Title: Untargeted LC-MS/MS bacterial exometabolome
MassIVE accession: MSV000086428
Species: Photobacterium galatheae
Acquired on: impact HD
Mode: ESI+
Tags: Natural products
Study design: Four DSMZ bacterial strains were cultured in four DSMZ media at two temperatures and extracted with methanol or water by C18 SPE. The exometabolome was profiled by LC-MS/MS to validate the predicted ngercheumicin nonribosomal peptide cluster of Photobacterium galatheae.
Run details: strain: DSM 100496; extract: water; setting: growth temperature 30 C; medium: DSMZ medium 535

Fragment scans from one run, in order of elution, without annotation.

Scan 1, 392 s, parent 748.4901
120.9271:4.6,
163.9767:17.9,
167.9481:7.8,
185.9599:4.3,
261.1251:3.3,
275.1423:2.1,
301.1943:6.4,
427.2176:5.3,
428.2219:2.8,
449.2084:2.1,
473.3152:2.2,
480.2422:2.6,
492.2425:6.5,
563.5042:2.4,
575.5005:2.5,
589.5190:9.6,
590.5234:4.6,
611.4988:16.5,
612.4962:2.2,
709.4828:9.9,
710.4795:2.1,
748.4904:100.0

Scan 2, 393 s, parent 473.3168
104.9492:4.0,
109.0592:1.7,
160.9893:2.0,
184.8622:8.3,
244.9328:1.4,
247.1087:1.4,
261.1238:100.0,
262.1270:17.8,
275.1413:57.9,
276.1444:10.7,
279.1396:2.8,
307.0908:1.8,
363.1639:2.7,
470.3270:1.4,
471.3374:1.4,
473.3108:3.6

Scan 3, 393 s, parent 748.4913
120.9276:5.0,
163.9772:20.5,
167.9499:2.6,
185.9615:5.6,
194.9727:1.9,
261.1233:2.3,
275.1375:1.6,
301.1955:2.8,
415.2067:2.0,
427.2148:6.1,
437.1963:1.9,
470.2624:1.9,
480.2392:3.5,
492.2381:4.3,
575.5024:2.6,
589.5161:13.0,
590.5225:2.8,
611.4995:11.7,
612.4730:2.2,
709.4783:9.4,
710.4781:2.3,
748.4905:100.0

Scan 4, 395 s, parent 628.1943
167.0246:9.5,
223.0397:59.8,
224.0405:13.2,
225.0199:23.0,
284.9916:31.6,
285.9921:9.9,
286.9894:8.8,
297.0685:7.9,
299.0456:62.1,
300.0466:18.3,
301.0410:6.6,
303.0063:6.8,
355.0580:100.0,
356.0588:33.9,
357.0551:18.8,
359.0168:25.3,
360.0177:10.1,
361.0141:6.4,
371.0898:22.7,
372.0931:10.1,
373.0757:7.5,
429.0803:8.1

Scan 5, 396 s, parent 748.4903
120.9277:8.7,
163.9768:20.1,
167.9492:7.3,
185.9623:3.1,
265.2298:2.3,
301.1949:5.2,
337.0910:2.3,
415.2142:4.8,
427.2164:6.7,
428.2209:3.4,
470.2568:2.5,
480.2423:4.0,
492.2386:6.2,
575.4949:3.1,
589.5177:13.4,
590.5276:5.5,
611.5021:15.6,
612.5065:5.2,
705.4467:3.0,
709.4749:7.9,
710.4899:3.2,
748.4902:100.0

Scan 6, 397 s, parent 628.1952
72.9964:8.1,
167.0241:10.8,
223.0401:58.3,
224.0418:10.8,
225.0195:26.0,
226.0206:7.2,
284.9917:35.9,
285.9915:9.4,
297.0658:11.1,
299.0457:61.1,
300.0462:13.6,
301.0464:8.6,
303.0028:5.9,
355.0580:100.0,
356.0584:38.9,
357.0559:14.7,
359.0149:27.5,
360.0166:7.3,
371.0906:23.2,
372.0916:7.6,
373.0684:8.1,
429.0815:10.2

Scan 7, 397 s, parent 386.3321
79.0067:5.1,
99.0020:2.3,
103.0095:2.6,
105.0272:100.0,
106.0305:9.4,
107.0432:2.2,
122.0581:22.8,
148.0411:3.2,
181.0582:2.1,
183.0329:3.4,
184.8598:14.1,
185.8591:3.2,
190.0935:2.8,
197.0521:2.6,
218.1306:2.3,
232.1494:2.8,
303.2330:2.2,
324.3195:2.5,
329.2309:5.6,
384.2659:2.3,
384.3304:2.5,
386.3330:31.7

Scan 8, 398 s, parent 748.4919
120.9264:9.8,
145.9655:2.5,
163.9767:26.0,
167.9486:10.4,
181.9867:2.1,
185.9609:6.0,
301.1959:6.6,
313.1916:2.0,
337.0879:3.5,
415.2178:4.1,
427.2170:5.4,
437.3163:4.0,
492.2437:5.3,
575.5018:3.6,
576.4942:2.3,
589.5142:17.4,
590.5272:4.5,
611.4926:12.7,
612.5077:3.1,
705.4389:2.2,
709.4770:9.4,
748.4901:100.0

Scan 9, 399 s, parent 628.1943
91.0118:9.8,
167.0246:12.6,
223.0392:52.6,
224.0400:9.8,
225.0202:17.5,
275.1449:6.9,
284.9919:44.6,
285.9911:12.3,
297.0678:9.4,
299.0457:54.5,
300.0459:16.2,
301.0453:8.5,
303.0040:7.2,
355.0575:100.0,
356.0587:30.3,
357.0565:22.1,
359.0168:26.0,
360.0164:9.9,
371.0896:19.8,
372.0911:7.4,
373.0694:7.9,
429.0795:9.6

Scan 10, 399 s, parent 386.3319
69.0189:1.6,
81.0222:2.0,
93.0262:3.4,
105.0271:100.0,
106.0301:12.1,
122.0564:22.7,
135.0821:3.0,
148.0408:9.0,
184.8611:11.9,
185.8624:3.6,
190.0956:2.6,
218.1272:2.1,
247.2150:1.6,
260.1839:1.7,
288.2132:2.3,
303.2336:2.2,
308.2807:1.6,
329.2278:2.3,
330.2576:2.2,
384.2765:2.8,
384.3209:1.7,
386.3321:38.7

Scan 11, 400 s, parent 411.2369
104.9505:9.3,
107.9231:7.6,
163.0776:4.8,
184.8606:19.7,
279.1113:5.2,
295.0956:5.6,
329.2291:100.0,
330.2329:14.2,
384.2789:7.2,
408.3153:7.3,
409.2085:6.7,
409.3176:9.1

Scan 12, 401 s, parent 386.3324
80.8998:4.3,
95.0406:4.4,
104.9525:2.7,
105.0036:2.8,
105.0277:100.0,
106.0303:10.5,
122.0581:23.4,
135.0788:3.3,
139.0376:3.6,
148.0420:5.5,
183.0361:3.1,
184.8594:14.9,
185.8604:5.1,
190.0930:4.0,
195.0728:3.0,
202.8736:2.6,
204.1118:3.1,
237.0811:2.7,
255.1007:3.1,
324.3083:2.6,
386.3301:25.3

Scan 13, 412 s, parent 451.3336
104.9507:8.2,
184.8601:13.5,
215.1093:3.6,
237.0879:3.4,
239.1408:5.5,
242.8270:3.9,
263.1429:3.8,
277.1222:4.3,
302.1600:3.4,
309.1249:3.4,
367.1644:3.4,
449.1571:3.5,
449.2795:3.6,
451.3325:100.0

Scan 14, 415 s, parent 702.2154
149.0116:9.5,
167.0253:16.8,
223.0400:55.1,
224.0402:11.7,
225.0200:17.2,
284.9934:39.5,
297.0673:12.0,
299.0456:65.6,
300.0452:14.7,
301.0433:10.6,
355.0578:100.0,
356.0576:34.0,
357.0545:18.1,
359.0173:47.6,
360.0165:16.8,
361.0118:13.9,
371.0916:31.0,
372.0914:9.8,
373.0767:11.4,
429.0805:19.5,
563.5026:85.3,
564.5076:23.6

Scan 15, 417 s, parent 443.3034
121.0289:1.6,
123.0013:2.3,
181.1324:1.3,
184.8615:9.8,
185.8641:1.7,
193.0553:1.4,
231.1195:1.5,
237.0879:1.1,
243.1105:10.4,
244.1140:1.4,
245.1284:100.0,
246.1324:16.2,
263.1360:1.7,
264.1477:1.3,
295.1280:1.1,
340.3175:1.1,
441.1715:1.3,
441.3464:1.3,
443.3092:5.9

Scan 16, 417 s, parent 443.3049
100.0689:1.2,
123.0011:1.3,
184.8611:4.2,
242.8279:1.0,
243.1126:11.3,
244.1150:1.9,
245.1282:100.0,
246.1312:14.9,
247.1334:1.5,
263.1381:1.8,
441.2921:1.1,
443.3093:7.2

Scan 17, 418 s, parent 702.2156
91.0109:7.0,
167.0239:9.4,
223.0398:35.2,
224.0400:6.5,
225.0202:9.8,
284.9925:15.4,
285.9943:6.6,
297.0645:7.3,
299.0451:32.4,
300.0465:11.7,
355.0581:71.3,
356.0577:28.4,
357.0580:16.7,
359.0163:39.4,
360.0204:8.2,
371.0930:16.9,
373.0723:7.1,
429.0805:22.5,
430.0842:6.8,
445.1149:7.3,
563.5035:100.0,
564.5081:31.5

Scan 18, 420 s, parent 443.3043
104.9492:4.4,
137.0221:4.0,
162.8776:4.6,
184.8612:23.0,
185.8578:6.0,
186.8601:2.8,
243.1129:8.9,
245.1275:100.0,
246.1292:11.5,
255.0988:3.1,
293.1225:3.0,
301.0556:2.8

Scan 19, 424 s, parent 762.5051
100.0692:5.9,
167.9490:9.3,
185.9623:4.8,
198.9473:2.9,
301.1958:4.4,
327.2131:5.0,
413.1998:4.0,
415.2097:3.9,
441.2318:7.6,
442.2321:2.7,
480.2377:3.7,
506.2629:5.4,
519.2570:2.9,
575.4958:2.2,
603.5283:2.4,
625.5181:2.5,
685.4415:4.5,
704.4271:4.1,
719.4614:3.7,
720.4681:2.8,
760.4906:29.6,
762.5046:100.0

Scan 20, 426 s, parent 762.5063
100.0671:4.2,
167.9480:12.4,
184.8576:1.9,
185.9620:5.6,
198.9490:5.1,
301.1953:3.4,
327.2129:5.1,
413.1965:2.9,
415.2112:3.3,
441.2271:4.9,
478.2260:3.6,
480.2427:3.5,
484.2673:2.1,
506.2555:4.7,
507.2611:2.8,
603.5369:1.8,
685.4417:3.1,
719.4667:2.3,
720.4706:2.7,
723.4983:1.9,
760.4902:38.4,
762.5056:100.0

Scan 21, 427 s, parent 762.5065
100.0689:4.2,
102.0843:2.7,
163.9779:2.3,
167.9493:8.3,
185.9635:7.7,
198.9459:2.7,
301.1911:2.7,
327.2140:5.1,
413.2014:2.7,
415.2133:5.1,
441.2321:9.8,
463.2098:1.8,
478.2305:3.7,
480.2399:4.4,
506.2571:5.6,
507.2655:2.8,
685.4362:2.8,
717.4432:1.6,
719.4608:2.6,
723.4955:2.2,
760.4902:43.5,
762.5057:100.0

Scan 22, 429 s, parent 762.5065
100.0681:4.9,
102.0847:1.5,
163.9790:2.3,
167.9484:11.8,
184.8589:1.8,
185.9623:6.9,
198.9471:2.3,
301.1950:3.0,
327.2126:3.4,
413.1974:4.6,
415.2119:2.9,
441.2304:7.2,
442.2334:2.2,
478.2304:4.7,
480.2432:3.3,
506.2569:5.0,
507.2593:1.6,
603.5333:2.1,
685.4385:2.6,
719.4592:3.0,
760.4910:49.0,
762.5059:100.0

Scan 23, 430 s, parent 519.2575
123.0037:2.0,
123.0796:2.7,
162.0235:1.3,
175.0054:1.4,
181.0516:1.2,
184.8584:4.3,
186.9651:1.2,
210.0609:1.6,
242.8278:1.6,
261.1248:1.4,
298.3322:1.5,
444.3825:2.0,
461.3510:1.3,
516.4008:2.0,
516.4517:3.1,
517.2930:1.5,
517.3655:2.3,
517.4202:2.3,
517.4658:5.2,
519.2585:100.0

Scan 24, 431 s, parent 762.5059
100.0697:4.7,
102.0835:3.4,
163.9760:2.6,
167.9482:10.0,
185.9619:11.7,
198.9473:3.5,
301.1960:3.8,
327.2125:4.9,
413.1976:2.9,
415.2159:3.3,
441.2287:6.8,
442.2317:3.3,
478.2247:3.8,
480.2408:2.9,
506.2544:6.1,
507.2585:1.7,
625.5147:2.4,
685.4438:3.3,
717.4393:2.9,
719.4666:1.9,
760.4915:56.9,
762.5049:100.0

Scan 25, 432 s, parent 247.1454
65.9838:4.4,
80.8994:3.9,
104.9516:6.3,
107.0173:10.6,
107.9241:3.8,
124.0480:100.0,
148.0523:21.6,
165.0837:12.5,
184.8606:12.0,
189.0919:4.4

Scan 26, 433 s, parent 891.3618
115.0342:2.2,
163.9791:2.8,
197.0506:2.8,
243.8285:2.2,
316.8954:2.3,
415.1382:5.4,
435.3038:2.3,
437.1889:2.0,
505.3326:2.6,
525.3550:2.1,
570.7171:2.6,
571.4810:2.2,
670.4702:2.2,
712.4980:3.6,
735.4739:2.1,
748.4844:9.7,
749.4845:5.5,
752.4318:3.7,
762.5085:6.5,
763.5187:2.2,
889.5816:2.3,
891.3635:100.0

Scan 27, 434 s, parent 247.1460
107.0188:9.6,
107.9263:7.3,
124.0481:100.0,
125.0526:7.4,
148.0552:18.1,
164.9661:6.6,
165.0816:11.3,
184.8593:5.8,
189.0863:9.8

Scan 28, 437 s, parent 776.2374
167.0247:14.4,
223.0405:38.7,
224.0401:6.9,
225.0187:11.9,
284.9909:25.1,
297.0664:13.0,
299.0457:46.8,
300.0479:11.3,
355.0578:100.0,
356.0581:35.8,
357.0555:18.5,
359.0168:44.1,
360.0175:15.3,
361.0167:12.7,
371.0912:42.6,
372.0947:8.9,
373.0796:13.7,
429.0791:30.7,
430.0840:16.6,
431.0797:6.5,
445.1089:9.1,
774.5058:16.1

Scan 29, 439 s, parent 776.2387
167.0251:11.3,
223.0408:32.0,
225.0204:7.1,
284.9914:20.2,
297.0643:7.5,
299.0450:66.9,
300.0481:13.0,
355.0592:100.0,
356.0590:29.9,
357.0566:18.4,
359.0177:37.7,
360.0201:11.3,
361.0181:7.7,
371.0898:36.6,
372.0917:11.6,
373.0768:10.9,
429.0807:21.8,
430.0819:13.3,
431.0829:8.2,
445.1173:6.7,
446.1141:7.3,
774.5024:17.5

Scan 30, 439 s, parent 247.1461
80.8993:5.1,
83.0136:6.0,
104.9525:5.1,
107.0169:9.4,
124.0488:100.0,
125.0486:5.8,
148.0538:27.5,
165.0809:16.0,
184.8601:16.0,
189.0850:6.5

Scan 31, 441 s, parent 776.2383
167.0249:8.0,
167.9494:12.0,
197.0553:8.4,
223.0419:37.9,
225.0221:12.1,
284.9905:23.5,
297.0646:16.9,
299.0448:48.7,
300.0428:11.6,
301.0451:12.0,
355.0579:100.0,
356.0590:31.9,
357.0559:19.8,
359.0179:42.1,
360.0143:10.2,
371.0947:30.8,
373.0811:9.5,
429.0775:17.6,
692.4216:7.3,
773.4456:8.8,
773.5421:8.0,
774.5067:31.2

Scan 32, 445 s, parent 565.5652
104.9490:3.6,
123.0041:2.5,
181.0556:2.1,
184.8591:5.7,
209.0510:2.1,
242.8291:3.5,
281.2784:18.6,
282.2617:100.0,
283.2662:24.5,
284.2688:2.4,
299.2900:24.3,
300.2918:6.6,
309.3113:13.9,
310.2957:99.8,
311.2980:24.8,
327.3229:28.3,
328.3265:5.1,
349.1845:4.0,
435.2186:2.1,
544.9226:2.0,
563.3974:2.1,
565.5673:6.1

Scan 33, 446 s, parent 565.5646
123.0016:1.8,
181.0562:1.4,
184.8599:2.9,
267.2480:2.9,
281.2782:16.3,
282.2617:100.0,
283.2639:23.3,
284.2689:2.8,
299.2915:21.4,
300.2905:5.4,
309.3105:17.4,
310.2961:94.7,
311.2991:26.5,
312.3040:3.0,
318.9010:2.6,
327.3238:26.6,
328.3253:8.5,
333.1514:1.6,
563.3137:1.6,
563.3574:2.0,
563.4419:1.6,
565.5618:9.4

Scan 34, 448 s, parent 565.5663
104.9501:2.8,
162.0182:1.8,
184.8600:4.6,
237.0894:1.4,
267.2515:2.9,
281.2771:17.9,
282.2617:97.9,
283.2664:19.7,
284.2660:4.5,
299.2895:28.8,
300.2901:5.8,
301.2999:1.5,
309.3137:17.2,
310.2962:100.0,
311.2984:16.7,
312.3030:2.6,
318.9088:1.5,
323.1280:1.6,
327.3248:28.6,
328.3275:9.0,
563.2762:1.6,
565.5643:4.3

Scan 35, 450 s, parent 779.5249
118.0835:7.0,
175.1036:2.9,
177.0932:1.9,
186.0980:3.2,
197.0505:8.5,
233.1528:3.9,
253.1694:2.0,
291.2025:1.8,
325.9291:1.7,
355.0590:2.4,
372.0931:2.1,
473.9737:1.7,
496.3294:2.9,
718.4356:8.4,
719.4495:5.7,
775.5262:1.8,
776.5195:1.8,
776.5820:1.9,
777.3960:3.4,
777.5024:2.2,
777.5795:3.6,
779.5265:100.0

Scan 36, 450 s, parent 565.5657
104.9499:5.3,
124.9869:4.2,
137.0225:5.7,
184.8604:9.1,
217.0940:4.1,
237.0853:4.3,
279.1374:4.4,
281.2779:19.4,
282.2614:100.0,
283.2648:30.1,
284.2649:4.6,
293.1576:4.1,
299.2899:26.5,
300.2913:6.5,
309.3107:11.3,
310.2956:90.6,
311.2999:22.6,
327.3250:21.6,
328.3283:4.3,
331.9129:4.8,
563.4136:5.1,
565.5666:10.9

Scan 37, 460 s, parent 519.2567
102.9732:1.4,
104.9490:2.2,
123.0772:3.1,
175.0049:2.1,
181.0541:1.8,
184.8593:5.6,
186.9682:2.3,
193.0571:1.5,
207.0770:1.5,
221.0916:1.5,
237.0898:2.1,
303.1123:1.6,
335.1700:1.8,
337.1497:2.3,
380.3433:1.9,
459.3020:2.3,
517.2748:1.6,
517.3574:3.4,
517.4604:6.4,
519.2585:100.0

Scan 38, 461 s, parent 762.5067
100.0674:10.8,
102.0853:3.7,
163.9789:3.7,
167.9490:7.6,
185.9618:6.6,
233.1533:2.3,
299.1726:2.6,
301.1956:3.7,
327.2141:8.9,
413.1938:3.0,
415.2125:4.7,
441.2285:9.1,
478.2213:3.9,
480.2385:4.9,
506.2549:7.5,
589.4775:3.2,
663.4568:3.7,
664.4588:3.2,
685.4377:13.3,
719.4662:4.3,
760.4892:47.3,
762.5045:100.0

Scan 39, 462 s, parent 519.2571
104.9516:2.9,
107.9290:1.7,
123.0018:4.5,
123.0792:4.0,
203.0367:1.7,
205.8932:1.5,
209.0541:1.6,
231.0381:1.6,
265.0841:1.7,
337.1960:1.6,
363.2825:1.9,
368.0461:1.6,
444.3723:2.1,
446.3948:2.1,
447.3994:2.1,
459.3034:1.7,
463.2628:1.7,
516.4418:2.0,
517.2654:2.2,
517.3763:5.7,
517.4684:7.0,
519.2562:100.0

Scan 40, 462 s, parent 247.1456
104.9481:9.1,
124.0471:100.0,
125.0514:7.6,
148.0534:26.7,
165.0820:5.1,
166.9770:14.8,
184.8616:6.0

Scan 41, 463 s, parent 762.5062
100.0685:9.8,
101.0720:1.8,
102.0838:4.9,
167.9485:7.7,
185.9622:6.9,
301.1980:3.9,
327.2126:5.5,
413.1952:3.4,
415.2088:4.2,
441.2321:6.1,
463.2113:2.4,
478.2194:1.8,
480.2397:3.2,
497.2794:1.7,
506.2594:5.0,
551.3266:2.4,
589.4763:1.8,
603.5304:2.2,
625.5133:1.7,
685.4399:12.1,
760.4890:30.6,
762.5050:100.0

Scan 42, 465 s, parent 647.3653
104.9508:1.2,
165.8944:0.9,
184.8586:1.9,
186.9672:0.9,
195.0741:1.6,
197.0534:1.1,
207.0747:1.1,
217.0509:0.9,
228.9604:1.0,
242.8297:1.2,
337.0905:4.6,
338.0948:1.0,
353.1801:1.1,
507.4367:1.2,
587.5458:3.4,
588.5520:1.0,
644.4557:0.9,
645.2798:0.9,
645.3525:1.0,
645.5174:1.5,
645.5579:1.8,
647.3655:100.0

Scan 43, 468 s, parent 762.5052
100.0686:11.9,
101.0733:1.9,
102.0845:3.7,
167.9495:5.2,
185.9634:8.2,
198.9462:2.6,
301.1960:6.1,
327.2112:3.6,
328.2142:1.9,
413.2000:3.6,
415.2140:4.3,
441.2285:8.9,
442.2404:2.2,
480.2491:1.8,
497.2728:5.8,
506.2600:6.6,
507.2618:2.4,
603.5337:2.4,
685.4393:17.5,
719.4604:2.1,
760.4905:29.5,
762.5063:100.0

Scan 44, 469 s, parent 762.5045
100.0678:11.8,
102.0839:4.9,
124.8995:2.6,
163.9777:4.6,
167.9477:3.3,
185.9594:3.8,
301.1936:3.5,
441.2295:4.2,
463.2047:2.6,
478.2231:4.1,
479.2278:2.8,
480.2392:3.0,
497.2715:4.5,
506.2517:4.9,
519.2598:2.4,
603.5326:2.5,
608.3969:2.5,
663.4683:2.5,
685.4350:13.3,
719.4591:4.3,
760.4893:32.6,
762.5052:100.0

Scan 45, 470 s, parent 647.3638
123.0025:1.4,
176.9836:1.1,
184.8605:1.4,
186.9684:1.3,
195.0678:1.0,
197.0491:1.0,
209.0504:1.1,
255.0999:1.1,
267.0650:1.0,
337.0976:1.5,
341.1362:1.1,
383.1991:1.1,
587.5410:2.8,
588.5513:1.1,
608.4205:12.0,
609.4225:2.5,
645.4185:1.3,
645.5397:2.0,
647.3638:100.0

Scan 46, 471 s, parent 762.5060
100.0692:16.2,
102.0862:3.7,
163.9766:3.8,
167.9478:6.8,
185.9623:8.0,
239.0746:2.3,
255.1004:2.7,
301.1936:3.6,
327.2135:2.4,
413.2006:3.3,
441.2300:5.9,
442.2361:2.7,
478.2248:2.3,
495.2705:2.4,
497.2748:4.2,
506.2490:4.6,
519.2535:2.2,
551.3249:3.7,
663.4496:4.3,
685.4377:17.2,
760.4880:36.2,
762.5034:100.0

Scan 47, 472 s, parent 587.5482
104.9530:0.7,
123.0045:0.7,
175.0023:0.9,
184.8604:1.0,
186.9667:1.4,
197.0489:1.5,
267.1007:0.7,
291.1403:1.1,
329.1500:0.7,
331.0893:0.7,
418.2370:1.0,
474.3085:4.2,
476.3040:0.8,
519.2575:3.8,
520.2612:1.1,
530.3807:2.1,
531.3859:0.8,
565.9071:1.0,
579.9308:0.9,
585.4482:1.3,
585.5267:1.5,
587.5488:100.0

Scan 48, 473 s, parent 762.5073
100.0687:13.4,
102.0842:4.9,
117.0525:2.7,
167.9486:10.4,
175.1051:2.5,
185.9616:7.9,
301.1957:5.2,
327.2102:4.4,
413.1997:3.1,
437.1934:3.6,
441.2270:7.6,
442.2373:3.2,
478.2288:4.2,
480.2373:2.6,
497.2785:3.8,
506.2664:3.8,
607.3888:2.8,
625.5145:3.3,
685.4424:13.4,
719.4622:3.7,
760.4872:34.9,
762.5054:100.0

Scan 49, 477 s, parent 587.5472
102.9711:1.1,
123.0010:1.5,
175.0058:1.5,
184.8632:1.6,
209.9188:1.0,
255.0964:1.2,
318.9128:1.6,
323.1457:1.1,
387.1954:1.3,
418.2402:4.6,
474.3100:10.2,
475.3086:3.2,
519.2606:4.5,
520.2562:1.5,
530.3745:4.8,
531.3779:2.3,
565.9043:1.6,
584.4613:1.2,
585.3222:1.7,
585.4462:3.6,
585.5338:2.6,
587.5468:100.0

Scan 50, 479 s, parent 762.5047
100.0682:14.3,
102.0849:5.9,
167.9490:12.0,
175.0023:2.7,
185.9597:4.3,
195.0735:2.3,
198.9465:5.1,
223.0429:2.7,
301.1979:3.3,
327.2140:5.3,
355.0587:3.1,
441.2319:7.1,
478.2266:4.9,
506.2552:5.4,
551.3246:2.8,
607.3942:6.8,
685.4427:14.2,
686.4330:3.4,
720.4623:2.5,
759.5958:2.3,
760.4911:33.4,
762.5079:100.0

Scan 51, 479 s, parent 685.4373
519.2592:1.0,
685.4379:100.0

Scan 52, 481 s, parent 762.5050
100.0689:14.6,
102.0841:6.4,
163.9745:2.7,
167.9487:5.5,
185.9631:5.0,
197.0510:2.7,
198.9532:3.1,
244.9282:2.9,
327.2106:5.3,
413.1894:4.4,
415.2171:2.7,
441.2259:6.4,
478.2304:4.9,
480.2375:6.6,
498.2834:2.7,
506.2591:4.3,
607.3885:5.1,
685.4397:23.6,
686.4265:2.6,
719.4510:4.9,
760.4890:43.7,
762.5034:100.0

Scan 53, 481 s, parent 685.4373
519.2604:1.1,
685.4376:100.0

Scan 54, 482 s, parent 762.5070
100.0682:24.4,
102.0839:6.6,
167.9478:10.8,
185.9639:6.2,
198.9492:3.2,
301.1968:3.3,
327.2138:4.1,
413.2010:2.8,
441.2347:4.0,
478.2212:3.7,
506.2581:12.2,
519.2529:3.3,
603.5363:4.3,
607.3981:4.5,
663.4513:3.1,
664.4579:4.4,
685.4364:18.9,
686.4415:3.5,
719.4653:3.0,
759.5994:3.0,
760.4886:33.9,
762.5080:100.0

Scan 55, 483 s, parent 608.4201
104.9485:9.3,
107.9242:4.6,
123.0012:8.6,
176.9849:4.3,
234.0585:4.1,
235.1126:4.2,
251.1046:5.9,
261.1386:4.6,
262.0543:4.3,
263.1051:4.2,
295.1322:9.1,
299.1357:4.5,
299.2922:5.1,
305.0417:4.7,
310.2900:4.9,
337.0822:7.1,
367.1631:6.4,
490.3173:4.8,
605.4620:6.1,
606.3561:4.0,
608.4220:100.0

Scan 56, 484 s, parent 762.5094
83.0377:3.8,
100.0690:18.0,
102.0854:8.7,
163.9778:3.9,
167.9483:9.0,
185.9674:4.7,
299.1770:3.5,
327.2162:4.4,
415.2163:5.5,
441.2249:5.5,
463.2201:4.4,
478.2237:4.4,
495.2644:4.0,
519.2653:3.1,
551.3223:4.2,
607.3906:5.5,
625.5139:3.5,
663.4601:6.4,
685.4459:16.4,
686.4412:3.4,
760.4904:36.7,
762.5037:100.0

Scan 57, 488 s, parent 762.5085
83.0383:3.6,
100.0688:30.5,
102.0850:20.1,
163.9758:5.2,
167.9476:9.4,
184.8604:4.7,
185.9636:7.8,
197.0532:3.9,
301.1957:5.0,
327.2113:3.3,
357.0593:3.4,
360.0209:3.2,
441.2360:4.2,
442.2375:3.7,
506.2596:7.7,
519.2617:4.2,
607.3938:4.6,
663.4594:6.3,
685.4369:26.8,
760.4898:42.3,
760.5884:5.2,
762.5063:100.0

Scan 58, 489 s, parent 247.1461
104.9508:12.6,
107.0171:7.4,
107.9259:5.6,
124.0487:100.0,
148.0537:21.7,
149.0542:7.9,
165.0810:7.1,
166.9768:13.4,
167.9783:5.3

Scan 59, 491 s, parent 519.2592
104.9503:2.3,
123.0800:2.9,
132.9506:1.7,
173.0475:2.2,
180.9917:1.5,
197.0506:1.6,
205.0588:1.4,
221.0916:1.6,
251.1181:1.5,
291.2107:2.4,
293.1155:2.5,
320.2459:2.1,
353.1453:1.4,
431.2685:1.7,
437.2222:2.6,
444.3769:2.5,
446.3951:2.4,
459.3067:2.0,
517.2404:1.8,
517.3673:4.1,
517.4578:2.5,
519.2582:100.0

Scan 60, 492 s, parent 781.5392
99.0352:1.8,
116.1026:3.8,
118.0816:1.4,
175.1028:1.9,
177.0576:1.5,
181.0563:1.6,
209.0574:1.3,
223.0663:2.0,
255.1009:2.0,
313.0988:1.3,
396.9147:1.6,
447.2899:1.5,
519.2672:1.5,
532.3606:1.3,
670.4594:1.5,
679.4575:1.5,
699.4813:1.4,
737.5029:1.4,
778.5203:1.7,
779.4175:1.7,
779.5291:8.3,
781.5431:100.0

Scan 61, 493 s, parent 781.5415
104.9514:1.5,
118.0823:3.9,
189.0207:1.4,
197.0778:1.5,
198.9474:1.5,
211.0699:1.5,
255.1056:1.4,
295.9466:1.4,
337.1939:1.6,
357.1933:1.6,
369.1729:1.5,
379.1675:1.4,
441.2256:1.4,
449.9479:1.7,
467.3105:2.3,
474.3113:1.6,
601.4877:1.6,
737.5054:2.2,
778.4917:1.8,
779.5298:12.6,
779.6666:1.4,
781.5415:100.0

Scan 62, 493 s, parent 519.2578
104.9515:1.4,
123.0097:1.5,
123.0763:3.4,
165.0570:1.7,
179.0758:1.7,
181.0602:1.8,
197.0525:2.1,
205.9403:1.4,
209.0564:1.7,
223.0642:1.5,
265.0858:1.4,
277.0862:1.5,
293.1126:1.9,
391.2000:1.6,
444.3819:3.5,
446.3995:1.4,
517.3696:5.2,
517.4683:3.3,
519.2574:100.0

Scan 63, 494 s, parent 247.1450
80.8980:5.4,
104.9493:6.9,
124.0489:100.0,
148.0514:22.9,
165.0818:10.5,
166.9739:5.2
